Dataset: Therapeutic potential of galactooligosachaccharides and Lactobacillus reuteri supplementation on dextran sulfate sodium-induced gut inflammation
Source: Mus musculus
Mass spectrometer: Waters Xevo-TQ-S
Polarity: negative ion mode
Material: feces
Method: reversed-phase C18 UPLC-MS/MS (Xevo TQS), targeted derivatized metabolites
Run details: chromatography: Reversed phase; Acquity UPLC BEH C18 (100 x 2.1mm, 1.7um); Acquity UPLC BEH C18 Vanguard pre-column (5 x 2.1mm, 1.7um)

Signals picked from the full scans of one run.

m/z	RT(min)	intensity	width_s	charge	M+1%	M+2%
325.900	1.91	3.1e4	6	-	-	-
263.100	1.91	4.3e4	3	-	-	-
237.000	1.94	4.1e3	5	-	-	-
331.000	1.95	7.6e3	2	-	-	-
307.900	1.97	5.9e3	5	-	-	-
270.000	1.99	4.1e4	4	-	-	-
300.000	1.99	8.0e4	2	-	-	-
237.000	2.02	4.3e3	2	-	-	-
270.000	2.06	3.4e4	2	-	-	-
251.100	2.08	1.2e6	8	-	-	-
307.900	2.08	8.1e3	2	-	-	-
239.900	2.09	1.7e3	2	-	-	-
325.900	2.11	5.7e3	4	-	-	-
307.900	2.15	3.7e3	4	-	-	-
443.100	2.18	8.3e6	6	-	-	-
307.900	2.21	5.1e3	1	-	-	-
237.000	2.23	1.5e4	5	-	-	-
263.100	2.24	9.4e4	4	-	-	-
209.900	2.29	5.4e4	3	-	-	-
239.900	2.30	2.3e6	5	-	-	-
270.000	2.30	1.9e4	2	-	-	-
237.000	2.31	3.8e4	2	-	-	-
325.900	2.33	9.0e3	2	-	-	-
325.900	2.38	1.1e3	2	-	-	-
300.000	2.40	2.8e4	5	-	-	-
263.100	2.41	6.1e3	3	-	-	-
307.900	2.41	2.5e4	4	-	-	-
251.100	2.42	1.1e4	2	-	-	-
443.100	2.44	3.5e4	1	-	-	-
307.900	2.47	1.5e4	1	-	-	-
239.900	2.51	3.8e3	2	-	-	-
237.000	2.52	4.4e5	4	-	-	-
443.100	2.56	2.0e4	3	-	-	-
251.100	2.58	2.3e5	4	-	-	-
280.900	2.59	1.5e6	4	-	-	-
307.900	2.60	1.7e4	1	-	-	-
325.900	2.61	9.2e3	3	-	-	-
237.000	2.61	9.3e3	1	-	-	-
300.000	2.62	5.3e4	4	-	-	-
209.900	2.65	1.1e6	4	-	-	-
